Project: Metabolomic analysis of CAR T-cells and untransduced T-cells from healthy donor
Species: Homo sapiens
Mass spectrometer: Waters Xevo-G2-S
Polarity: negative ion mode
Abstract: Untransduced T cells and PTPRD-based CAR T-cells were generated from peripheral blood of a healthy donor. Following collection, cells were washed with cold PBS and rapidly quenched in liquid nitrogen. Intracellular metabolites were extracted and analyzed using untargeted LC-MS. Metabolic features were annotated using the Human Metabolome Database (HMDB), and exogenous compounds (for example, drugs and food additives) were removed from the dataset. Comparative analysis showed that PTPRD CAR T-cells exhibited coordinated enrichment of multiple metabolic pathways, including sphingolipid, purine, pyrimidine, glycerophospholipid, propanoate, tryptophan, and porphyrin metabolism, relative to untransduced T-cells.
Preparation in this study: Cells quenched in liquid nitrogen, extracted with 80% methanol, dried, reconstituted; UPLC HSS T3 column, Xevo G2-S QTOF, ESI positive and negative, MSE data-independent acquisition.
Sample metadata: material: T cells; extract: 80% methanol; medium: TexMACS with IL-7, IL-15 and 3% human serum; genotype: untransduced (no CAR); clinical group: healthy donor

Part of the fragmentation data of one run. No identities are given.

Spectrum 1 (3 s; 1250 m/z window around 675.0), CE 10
{"Mz": [96.96, 99.93, 112.99, 116.93, 118.94, 130.97, 131.90, 136.95, 138.95, 140.94, 146.97, 147.90, 148.90, 149.91, 151.93, 174.96, 178.91, 184.95, 196.92, 198.92, 207.86, 208.87, 214.93, 216.93, 225.87, 226.88, 227.89, 237.10, 243.89, 244.89, 245.88, 274.90, 286.85, 303.85, 304.92, 339.88],
 "relInt": [0.124, 0.244, 0.280, 0.138, 0.300, 0.393, 0.132, 0.359, 0.446, 0.130, 0.270, 0.432, 0.131, 0.214, 0.125, 0.541, 0.252, 0.152, 0.223, 0.237, 0.501, 0.152, 0.218, 0.301, 0.732, 0.187, 0.151, 0.135, 1.000, 0.146, 0.152, 0.184, 0.178, 0.319, 0.168, 0.136]}

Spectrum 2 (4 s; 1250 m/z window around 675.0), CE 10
{"Mz": [78.97, 96.97, 99.93, 112.99, 118.94, 130.97, 136.95, 138.95, 140.95, 146.97, 147.90, 148.90, 149.91, 150.92, 151.93, 174.96, 178.91, 184.96, 196.92, 198.92, 207.86, 208.87, 209.87, 214.93, 216.93, 225.87, 226.88, 227.89, 237.10, 243.89, 244.89, 245.88, 274.90, 286.85, 303.85, 304.92],
 "relInt": [0.125, 0.141, 0.270, 0.274, 0.324, 0.359, 0.324, 0.475, 0.138, 0.272, 0.453, 0.141, 0.221, 0.134, 0.133, 0.612, 0.218, 0.168, 0.250, 0.249, 0.571, 0.181, 0.132, 0.193, 0.312, 0.810, 0.234, 0.144, 0.147, 1.000, 0.139, 0.140, 0.173, 0.163, 0.345, 0.186]}

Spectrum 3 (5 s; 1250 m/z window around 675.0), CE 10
{"Mz": [76.97, 86.98, 96.97, 99.93, 112.99, 116.93, 118.94, 130.97, 131.90, 136.95, 138.95, 140.95, 146.97, 147.90, 148.90, 149.91, 150.92, 174.96, 178.91, 184.95, 196.92, 198.92, 207.86, 208.87, 214.93, 216.93, 225.87, 226.88, 227.88, 237.10, 243.89, 274.90, 286.85, 303.85, 304.92, 339.87],
 "relInt": [0.129, 0.124, 0.130, 0.289, 0.259, 0.130, 0.346, 0.372, 0.125, 0.408, 0.441, 0.130, 0.289, 0.422, 0.183, 0.210, 0.129, 0.575, 0.236, 0.163, 0.287, 0.263, 0.537, 0.136, 0.225, 0.303, 0.794, 0.209, 0.263, 0.145, 1.000, 0.216, 0.200, 0.345, 0.159, 0.133]}

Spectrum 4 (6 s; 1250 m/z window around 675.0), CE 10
{"Mz": [96.96, 99.93, 112.99, 116.93, 118.94, 130.97, 136.95, 138.95, 140.95, 146.97, 147.90, 148.90, 149.91, 150.92, 151.93, 174.96, 178.91, 184.96, 196.92, 198.92, 207.86, 208.87, 210.91, 214.93, 216.93, 225.87, 226.88, 227.88, 237.10, 243.89, 245.88, 274.90, 286.85, 303.86, 304.92, 339.88],
 "relInt": [0.125, 0.247, 0.229, 0.123, 0.338, 0.330, 0.384, 0.410, 0.149, 0.273, 0.446, 0.153, 0.218, 0.119, 0.126, 0.558, 0.228, 0.151, 0.225, 0.235, 0.549, 0.149, 0.118, 0.212, 0.300, 0.784, 0.217, 0.188, 0.119, 1.000, 0.166, 0.175, 0.180, 0.336, 0.204, 0.149]}

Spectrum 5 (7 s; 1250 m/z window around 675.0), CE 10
{"Mz": [76.98, 96.96, 99.93, 112.99, 116.93, 118.94, 130.97, 136.95, 138.95, 140.94, 146.97, 147.90, 148.90, 149.91, 151.93, 156.96, 174.96, 178.91, 184.96, 196.92, 198.92, 207.86, 208.87, 214.93, 216.93, 225.88, 226.88, 227.89, 237.10, 243.89, 244.89, 274.90, 286.85, 303.85, 304.92, 339.88],
 "relInt": [0.131, 0.120, 0.276, 0.215, 0.152, 0.311, 0.341, 0.361, 0.442, 0.133, 0.292, 0.380, 0.131, 0.182, 0.122, 0.113, 0.560, 0.218, 0.134, 0.258, 0.240, 0.520, 0.142, 0.219, 0.289, 0.752, 0.201, 0.192, 0.121, 1.000, 0.141, 0.192, 0.162, 0.337, 0.182, 0.122]}

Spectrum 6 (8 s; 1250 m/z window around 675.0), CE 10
{"Mz": [76.98, 86.98, 96.97, 99.93, 112.99, 116.93, 118.94, 130.97, 136.95, 138.95, 146.97, 147.90, 148.90, 149.91, 151.93, 174.96, 178.91, 184.96, 196.92, 198.92, 207.86, 208.87, 214.93, 216.93, 225.88, 226.88, 227.89, 237.10, 243.89, 244.89, 245.88, 274.90, 286.85, 303.86, 304.92, 339.88],
 "relInt": [0.120, 0.109, 0.110, 0.265, 0.202, 0.130, 0.287, 0.353, 0.386, 0.387, 0.241, 0.401, 0.153, 0.187, 0.132, 0.536, 0.240, 0.151, 0.216, 0.213, 0.482, 0.158, 0.193, 0.264, 0.696, 0.192, 0.142, 0.118, 1.000, 0.139, 0.156, 0.177, 0.138, 0.321, 0.158, 0.127]}

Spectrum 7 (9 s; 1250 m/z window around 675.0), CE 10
{"Mz": [76.98, 96.96, 99.93, 112.99, 116.93, 118.94, 130.97, 136.95, 138.95, 140.95, 146.97, 147.90, 148.90, 149.91, 150.92, 151.93, 174.96, 178.91, 184.96, 196.92, 198.92, 207.87, 208.87, 214.93, 216.93, 225.88, 226.88, 227.89, 243.89, 244.89, 245.88, 274.90, 286.85, 303.85, 304.92, 339.88],
 "relInt": [0.112, 0.115, 0.269, 0.235, 0.112, 0.296, 0.346, 0.347, 0.431, 0.156, 0.271, 0.399, 0.133, 0.222, 0.113, 0.144, 0.561, 0.219, 0.124, 0.188, 0.208, 0.523, 0.140, 0.209, 0.284, 0.758, 0.219, 0.181, 1.000, 0.128, 0.152, 0.158, 0.185, 0.318, 0.149, 0.119]}

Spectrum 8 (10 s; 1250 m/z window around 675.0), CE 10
{"Mz": [76.97, 96.96, 99.93, 112.99, 116.93, 118.94, 130.97, 131.90, 136.95, 138.95, 146.97, 147.90, 148.90, 149.91, 150.92, 174.96, 178.91, 184.96, 196.92, 198.92, 207.86, 208.87, 214.93, 216.93, 225.88, 226.88, 227.89, 237.10, 243.89, 244.89, 245.88, 274.90, 286.85, 303.85, 304.92, 339.87],
 "relInt": [0.107, 0.112, 0.263, 0.218, 0.117, 0.303, 0.364, 0.112, 0.388, 0.411, 0.230, 0.425, 0.139, 0.221, 0.122, 0.564, 0.201, 0.151, 0.243, 0.243, 0.546, 0.145, 0.225, 0.297, 0.807, 0.214, 0.174, 0.112, 1.000, 0.133, 0.160, 0.174, 0.168, 0.344, 0.167, 0.112]}

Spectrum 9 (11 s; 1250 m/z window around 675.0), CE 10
{"Mz": [99.93, 112.99, 116.93, 118.94, 130.97, 136.95, 138.95, 140.95, 146.97, 147.90, 148.90, 149.91, 150.92, 151.93, 174.96, 178.91, 184.96, 196.92, 198.92, 207.86, 208.87, 210.91, 214.93, 216.93, 225.88, 226.88, 227.89, 237.10, 243.89, 244.89, 245.89, 274.90, 286.85, 303.85, 304.92, 339.87],
 "relInt": [0.234, 0.226, 0.131, 0.307, 0.345, 0.350, 0.431, 0.127, 0.250, 0.406, 0.136, 0.183, 0.129, 0.132, 0.582, 0.222, 0.141, 0.241, 0.227, 0.526, 0.135, 0.113, 0.205, 0.284, 0.732, 0.219, 0.191, 0.117, 1.000, 0.140, 0.159, 0.196, 0.157, 0.340, 0.156, 0.111]}

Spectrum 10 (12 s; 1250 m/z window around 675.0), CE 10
{"Mz": [76.97, 78.97, 96.97, 99.93, 112.99, 116.93, 118.94, 130.97, 136.95, 138.95, 140.95, 146.97, 147.90, 148.91, 149.91, 174.96, 178.91, 184.95, 196.92, 198.92, 207.87, 208.87, 209.87, 214.93, 216.93, 225.88, 226.88, 227.89, 243.89, 244.89, 245.88, 274.90, 286.85, 303.86, 304.92, 339.87],
 "relInt": [0.108, 0.106, 0.141, 0.265, 0.236, 0.117, 0.295, 0.355, 0.398, 0.412, 0.140, 0.243, 0.345, 0.143, 0.203, 0.570, 0.197, 0.150, 0.235, 0.248, 0.547, 0.130, 0.107, 0.201, 0.320, 0.785, 0.186, 0.188, 1.000, 0.112, 0.170, 0.158, 0.167, 0.323, 0.167, 0.117]}

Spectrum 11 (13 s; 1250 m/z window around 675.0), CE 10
{"Mz": [76.98, 96.97, 99.93, 112.99, 116.93, 118.94, 130.97, 136.95, 138.95, 140.95, 146.97, 147.90, 148.90, 149.91, 150.92, 156.96, 174.96, 178.91, 184.96, 196.92, 198.92, 207.86, 208.87, 214.93, 216.93, 225.87, 226.88, 227.89, 243.89, 244.89, 245.88, 274.90, 286.85, 303.86, 304.92, 339.88],
 "relInt": [0.129, 0.146, 0.251, 0.260, 0.129, 0.317, 0.354, 0.391, 0.431, 0.143, 0.286, 0.428, 0.157, 0.191, 0.146, 0.134, 0.567, 0.216, 0.161, 0.261, 0.270, 0.550, 0.136, 0.207, 0.271, 0.740, 0.219, 0.168, 1.000, 0.158, 0.151, 0.169, 0.166, 0.346, 0.174, 0.126]}

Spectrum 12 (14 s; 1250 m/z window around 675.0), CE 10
{"Mz": [96.97, 99.93, 112.99, 118.94, 130.97, 136.95, 138.95, 140.95, 146.97, 147.90, 148.90, 149.91, 150.92, 151.93, 156.96, 174.96, 178.91, 184.96, 196.92, 198.92, 207.86, 208.87, 210.91, 214.93, 216.93, 225.88, 226.88, 227.88, 243.89, 244.89, 245.89, 274.90, 286.85, 303.86, 304.92, 339.88],
 "relInt": [0.130, 0.250, 0.268, 0.341, 0.389, 0.410, 0.445, 0.152, 0.332, 0.490, 0.151, 0.202, 0.122, 0.133, 0.121, 0.598, 0.233, 0.164, 0.297, 0.288, 0.606, 0.157, 0.124, 0.226, 0.342, 0.762, 0.243, 0.197, 1.000, 0.151, 0.168, 0.166, 0.188, 0.345, 0.202, 0.129]}
